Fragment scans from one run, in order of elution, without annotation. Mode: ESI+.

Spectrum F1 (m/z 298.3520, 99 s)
298.3548: 909 / 198.8435: 43 / 187.2330: 39 / 186.2247: 245 / 177.9728: 64 / 167.9564: 123 / 160.0731: 100 / 159.1976: 58 / 158.1934: 187 / 151.9454: 287 / 150.9492: 50 / 149.9463: 848 / 141.0669: 59 / 136.0657: 37 / 123.9718: 42 / 123.9151: 128 / 121.9169: 279 / 117.0639: 71 / 116.0554: 999 / 103.9623: 97 / 100.0797: 49 / 88.0213: 66

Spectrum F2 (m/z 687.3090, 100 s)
687.3079: 999 / 522.1806: 53 / 521.1659: 113 / 426.2255: 29 / 425.2314: 93 / 410.2392: 31 / 409.2405: 225 / 408.2291: 149 / 407.2254: 611 / 379.2103: 27 / 348.0823: 27 / 313.1800: 72 / 304.0763: 54 / 303.1882: 32 / 303.0735: 674 / 301.0570: 70 / 281.8419: 30 / 269.0626: 33 / 243.1045: 85 / 241.0929: 69 / 169.0515: 47 / 163.0114: 33

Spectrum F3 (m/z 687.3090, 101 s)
687.3098: 999 / 670.3046: 50 / 521.1718: 117 / 425.2269: 42 / 410.2401: 133 / 409.2376: 537 / 408.2307: 83 / 407.2249: 553 / 389.2494: 61 / 389.2197: 43 / 389.2014: 57 / 313.1848: 79 / 304.0886: 49 / 303.0761: 879 / 301.0555: 100 / 285.0599: 134 / 256.0213: 45 / 243.0971: 91 / 217.1295: 103 / 159.0857: 46 / 155.0841: 61 / 141.0561: 100

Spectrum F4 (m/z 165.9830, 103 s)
164.0624: 49 / 137.0071: 55 / 136.0258: 344 / 135.0178: 999 / 134.0029: 72 / 125.0261: 59 / 124.0241: 234 / 111.0209: 26 / 110.0201: 281 / 109.0145: 323 / 108.0063: 246 / 97.0126: 29 / 95.9998: 37 / 92.0540: 97 / 91.0484: 70 / 90.0367: 91 / 84.9644: 27 / 84.0050: 35 / 81.0532: 47 / 80.0528: 68 / 77.0407: 211 / 65.0417: 70

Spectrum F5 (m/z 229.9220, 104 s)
210.8624: 65 / 203.0791: 101 / 201.0738: 58 / 192.1416: 119 / 183.0952: 60 / 172.1145: 47 / 170.1508: 47 / 162.0940: 56 / 147.0325: 52 / 141.0720: 106 / 131.0905: 47 / 131.0800: 73 / 131.0669: 50 / 130.0545: 63 / 120.0530: 50 / 105.1270: 134 / 105.0729: 999 / 103.0574: 424 / 91.0558: 145 / 88.1217: 52 / 81.0373: 60 / 77.0387: 54

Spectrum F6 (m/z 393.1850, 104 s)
393.1877: 334 / 297.2086: 23 / 247.9310: 119 / 246.1362: 45 / 245.1333: 464 / 229.9209: 999 / 199.1273: 37 / 189.9559: 44 / 171.9445: 213 / 165.9753: 81 / 153.0702: 51 / 131.0525: 78 / 110.0867: 38 / 109.0781: 52 / 107.0532: 80 / 104.0605: 21 / 103.0577: 234 / 97.0789: 202 / 95.0616: 23 / 91.0578: 21 / 79.0572: 65

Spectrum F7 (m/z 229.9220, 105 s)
193.0805: 60 / 192.1426: 232 / 186.1201: 53 / 171.0399: 63 / 157.0914: 68 / 149.0310: 58 / 145.1036: 56 / 144.0768: 63 / 134.0982: 87 / 132.9084: 68 / 131.0912: 58 / 119.9383: 60 / 118.0680: 58 / 111.0251: 90 / 105.0725: 999 / 91.0555: 56 / 84.0684: 53 / 77.0417: 157

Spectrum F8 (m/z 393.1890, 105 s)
393.1884: 411 / 302.1356: 21 / 247.9324: 167 / 246.1416: 52 / 245.1333: 663 / 229.9202: 999 / 199.1262: 44 / 189.9562: 26 / 171.9445: 195 / 165.9719: 35 / 153.0679: 39 / 148.0553: 21 / 131.0534: 74 / 110.0863: 78 / 109.0791: 59 / 107.0528: 173 / 105.0733: 30 / 104.0588: 21 / 103.0570: 294 / 97.0793: 206 / 79.0574: 62

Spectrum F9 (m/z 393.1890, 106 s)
393.1858: 345 / 302.1314: 40 / 297.2046: 40 / 247.9319: 136 / 246.1354: 68 / 245.1338: 473 / 229.9209: 999 / 199.1232: 34 / 196.9451: 24 / 189.9527: 44 / 171.9448: 256 / 165.9748: 56 / 153.0681: 81 / 131.0527: 84 / 109.0784: 37 / 108.0603: 25 / 107.0526: 98 / 104.0600: 26 / 103.0567: 324 / 97.0786: 236 / 79.0580: 29 / 77.0428: 48

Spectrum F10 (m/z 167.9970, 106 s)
167.9976: 201 / 137.0155: 40 / 136.0240: 390 / 135.0174: 999 / 134.0088: 58 / 124.0246: 214 / 110.0209: 91 / 109.0142: 339 / 108.0057: 239 / 92.0526: 38 / 91.0432: 30 / 90.0371: 38

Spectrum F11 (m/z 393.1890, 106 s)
393.1842: 296 / 297.2096: 34 / 247.9260: 115 / 246.1370: 94 / 245.1335: 431 / 229.9211: 999 / 228.9176: 35 / 196.9370: 21 / 189.9585: 31 / 171.9436: 296 / 165.9765: 82 / 153.0701: 56 / 131.0567: 38 / 110.0841: 30 / 109.0790: 45 / 107.0509: 99 / 104.0600: 36 / 103.0566: 258 / 97.0781: 140 / 79.0582: 42

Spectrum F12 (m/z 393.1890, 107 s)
393.1859: 238 / 258.1335: 37 / 247.9302: 87 / 246.1403: 37 / 245.1329: 252 / 229.9203: 999 / 199.1277: 25 / 196.9371: 22 / 189.9537: 45 / 171.9443: 224 / 165.9765: 55 / 131.0542: 64 / 110.0875: 43 / 109.0786: 69 / 107.0514: 62 / 104.0613: 24 / 103.0572: 210 / 98.0859: 22 / 97.0788: 153 / 79.0580: 62

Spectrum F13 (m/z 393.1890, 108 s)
393.1862: 173 / 302.1440: 21 / 247.9322: 81 / 246.1374: 52 / 245.1358: 268 / 229.9206: 999 / 196.9417: 27 / 183.9800: 24 / 171.9433: 255 / 165.9738: 96 / 153.0706: 40 / 131.0533: 25 / 110.0862: 43 / 109.0795: 31 / 107.0532: 69 / 104.0608: 36 / 103.0579: 189 / 97.0795: 78 / 79.0581: 26 / 77.0392: 21

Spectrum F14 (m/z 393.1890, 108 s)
393.1878: 169 / 247.9302: 125 / 245.1342: 217 / 229.9203: 999 / 228.9124: 36 / 171.9447: 317 / 165.9746: 98 / 131.0522: 34 / 110.0869: 48 / 107.0531: 49 / 105.0746: 20 / 104.0585: 39 / 103.0574: 202 / 97.0791: 109 / 79.0571: 24

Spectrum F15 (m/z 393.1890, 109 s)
393.1879: 186 / 247.9395: 60 / 247.9242: 22 / 246.1376: 48 / 245.1332: 363 / 229.9213: 999 / 228.9164: 22 / 171.9446: 278 / 165.9734: 66 / 140.9864: 26 / 131.0526: 37 / 109.0810: 37 / 109.0726: 20 / 107.0556: 52 / 103.0558: 246 / 97.0794: 129 / 77.0421: 34

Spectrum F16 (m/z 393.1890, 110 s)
393.1909: 219 / 302.1332: 36 / 258.1488: 21 / 257.1368: 29 / 247.9316: 158 / 246.1339: 97 / 245.1358: 327 / 230.0710: 25 / 229.9210: 999 / 202.9094: 36 / 189.9566: 47 / 171.9437: 291 / 165.9735: 60 / 154.0754: 30 / 153.0703: 26 / 131.0555: 45 / 110.0881: 27 / 107.0516: 77 / 105.0689: 28 / 103.0571: 428 / 97.0788: 153 / 79.0570: 38

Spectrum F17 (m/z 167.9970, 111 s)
167.9954: 312 / 155.0362: 59 / 151.0639: 37 / 141.0644: 42 / 136.9587: 39 / 136.0249: 376 / 135.0184: 999 / 134.0653: 56 / 124.0261: 81 / 112.0345: 34 / 111.0828: 35 / 110.0208: 54 / 110.0040: 55 / 109.0121: 433 / 108.0073: 241 / 104.0522: 54 / 96.9660: 34 / 92.0514: 126 / 90.0370: 83 / 84.0027: 155 / 80.0543: 94 / 77.0415: 165

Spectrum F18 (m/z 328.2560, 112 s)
245.8946: 39 / 229.8855: 45 / 228.8907: 52 / 227.8891: 391 / 211.8736: 67 / 210.8767: 100 / 209.8784: 999 / 199.9334: 24 / 135.1241: 21 / 121.1032: 52 / 120.0715: 48 / 109.1039: 58 / 106.0535: 117 / 102.0577: 60 / 95.0917: 69 / 93.0716: 37 / 88.0425: 21 / 81.0731: 47 / 79.0553: 26 / 74.0625: 37 / 67.0558: 21 / 60.0468: 28

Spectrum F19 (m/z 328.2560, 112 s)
245.9015: 53 / 229.8927: 46 / 228.8909: 25 / 227.8877: 376 / 211.8771: 71 / 210.8814: 153 / 209.8792: 999 / 150.1379: 25 / 120.0698: 90 / 109.1045: 32 / 107.0892: 25 / 106.0533: 115 / 105.0732: 35 / 102.0570: 56 / 95.0865: 90 / 93.0778: 74 / 88.0431: 74 / 81.0734: 31 / 79.0571: 65 / 77.0418: 25 / 74.0625: 70 / 69.0750: 35

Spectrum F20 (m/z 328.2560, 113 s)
245.9001: 93 / 229.8888: 38 / 227.8897: 361 / 211.8793: 82 / 210.8829: 45 / 209.8783: 999 / 192.8713: 31 / 135.1206: 26 / 121.0959: 34 / 120.0703: 35 / 109.1061: 27 / 107.0878: 30 / 106.0530: 109 / 102.0550: 67 / 97.1016: 38 / 95.0889: 43 / 93.0691: 27 / 88.0429: 82 / 83.0877: 42 / 81.0737: 74 / 79.0578: 39 / 74.0635: 78

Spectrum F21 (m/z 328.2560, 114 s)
245.8999: 73 / 229.8897: 32 / 228.8887: 27 / 227.8885: 385 / 211.8752: 35 / 210.8789: 102 / 209.8791: 999 / 168.9609: 30 / 135.1228: 30 / 120.0701: 24 / 107.0888: 29 / 106.0531: 196 / 95.0887: 63 / 93.0732: 62 / 91.0592: 26 / 88.0423: 83 / 81.0741: 26 / 79.0577: 82 / 77.0456: 20 / 74.0648: 23 / 60.0461: 23

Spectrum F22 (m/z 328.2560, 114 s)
245.9074: 46 / 228.8915: 28 / 227.8909: 304 / 211.8822: 59 / 210.8796: 71 / 209.8771: 999 / 134.0989: 27 / 109.1080: 29 / 106.0526: 120 / 102.0595: 21 / 95.0894: 76 / 93.0742: 39 / 88.0407: 78 / 83.0882: 26 / 81.0750: 26 / 79.0544: 26 / 77.0421: 28 / 74.0627: 40

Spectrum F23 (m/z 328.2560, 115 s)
301.1778: 21 / 245.9003: 24 / 229.8859: 61 / 228.8915: 79 / 227.8893: 476 / 211.8804: 45 / 210.8786: 134 / 209.8801: 999 / 171.1074: 20 / 168.9990: 20 / 109.1045: 43 / 106.0542: 199 / 95.0890: 61 / 93.0718: 24 / 91.0566: 28 / 88.0435: 60 / 83.0889: 27 / 81.0738: 72 / 74.0649: 25 / 67.0572: 24 / 60.0474: 25

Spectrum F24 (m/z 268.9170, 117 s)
250.1594: 112 / 231.9221: 250 / 230.9163: 75 / 229.9213: 738 / 200.1536: 75 / 198.1305: 190 / 191.9518: 82 / 185.0629: 143 / 185.0432: 65 / 184.1145: 88 / 182.1051: 128 / 178.1160: 77 / 173.9420: 156 / 171.9445: 999 / 165.9764: 165 / 164.0978: 87 / 148.0281: 123 / 144.0432: 178 / 140.9855: 98 / 129.1090: 68 / 109.0089: 83 / 91.0567: 87

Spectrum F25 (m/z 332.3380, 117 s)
316.2066: 40 / 316.1906: 31 / 315.1929: 47 / 302.1760: 24 / 301.1781: 132 / 300.1939: 41 / 286.1454: 52 / 276.9013: 34 / 258.8950: 205 / 241.2751: 49 / 240.2715: 220 / 158.1009: 57 / 157.1349: 40 / 146.1049: 29 / 144.0865: 31 / 129.0729: 23 / 124.0437: 35 / 121.1023: 92 / 111.0712: 24 / 110.0618: 24 / 92.0617: 95 / 91.0567: 999

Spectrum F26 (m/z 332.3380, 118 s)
332.3333: 92 / 302.1860: 44 / 302.1696: 23 / 301.1728: 170 / 300.1663: 28 / 287.1587: 40 / 278.8861: 36 / 276.9024: 129 / 258.8929: 87 / 241.2767: 172 / 240.2733: 999 / 172.1118: 39 / 171.1089: 78 / 170.0339: 20 / 167.0991: 26 / 159.1030: 41 / 158.1031: 27 / 144.0407: 20 / 143.0746: 24 / 130.0710: 47 / 117.0644: 28

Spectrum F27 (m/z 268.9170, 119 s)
231.9145: 230 / 229.9208: 791 / 199.1415: 359 / 198.1381: 178 / 186.1298: 144 / 184.1177: 374 / 183.9836: 173 / 178.1124: 481 / 171.9443: 999 / 171.1053: 264 / 170.0969: 158 / 166.0693: 142 / 165.9789: 320 / 163.0907: 313 / 158.0995: 496 / 157.0957: 181 / 152.1047: 139 / 145.0606: 354 / 116.0558: 137 / 115.0602: 142 / 88.0271: 139 / 82.0682: 164

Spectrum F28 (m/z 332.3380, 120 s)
315.1906: 23 / 302.1890: 21 / 301.1762: 132 / 276.8959: 81 / 262.1650: 29 / 258.9132: 28 / 258.8930: 126 / 241.2746: 198 / 240.2720: 999 / 233.9091: 29 / 228.0871: 28 / 198.9311: 42 / 158.0950: 30 / 145.0844: 32 / 131.0869: 31 / 129.0777: 20

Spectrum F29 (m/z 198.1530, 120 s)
183.0905: 59 / 170.1550: 89 / 158.1005: 53 / 156.9615: 152 / 141.0574: 152 / 140.9684: 50 / 140.9537: 284 / 138.9756: 120 / 138.9546: 999 / 128.0922: 65 / 128.0638: 57 / 120.9569: 101 / 120.9452: 88 / 117.9404: 53 / 116.9817: 49 / 113.9629: 49 / 108.0011: 47 / 96.9625: 103 / 91.0581: 49 / 78.9866: 51 / 73.0381: 51 / 71.9344: 49

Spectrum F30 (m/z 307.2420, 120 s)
268.9210: 29 / 250.9171: 21 / 250.8952: 54 / 246.9064: 22 / 227.8897: 285 / 210.8839: 134 / 209.8783: 999 / 207.8843: 53 / 192.8738: 41

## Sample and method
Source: Bacillus velezensis
Mass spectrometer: Xevo G2 Q-Tof
Study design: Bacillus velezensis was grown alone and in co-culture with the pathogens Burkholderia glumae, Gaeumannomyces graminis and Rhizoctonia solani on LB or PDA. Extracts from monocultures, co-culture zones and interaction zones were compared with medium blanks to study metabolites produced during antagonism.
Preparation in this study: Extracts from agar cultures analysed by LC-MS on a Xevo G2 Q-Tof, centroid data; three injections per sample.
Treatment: monoculture (no co-culture partner)
Medium: PDA
Dataset: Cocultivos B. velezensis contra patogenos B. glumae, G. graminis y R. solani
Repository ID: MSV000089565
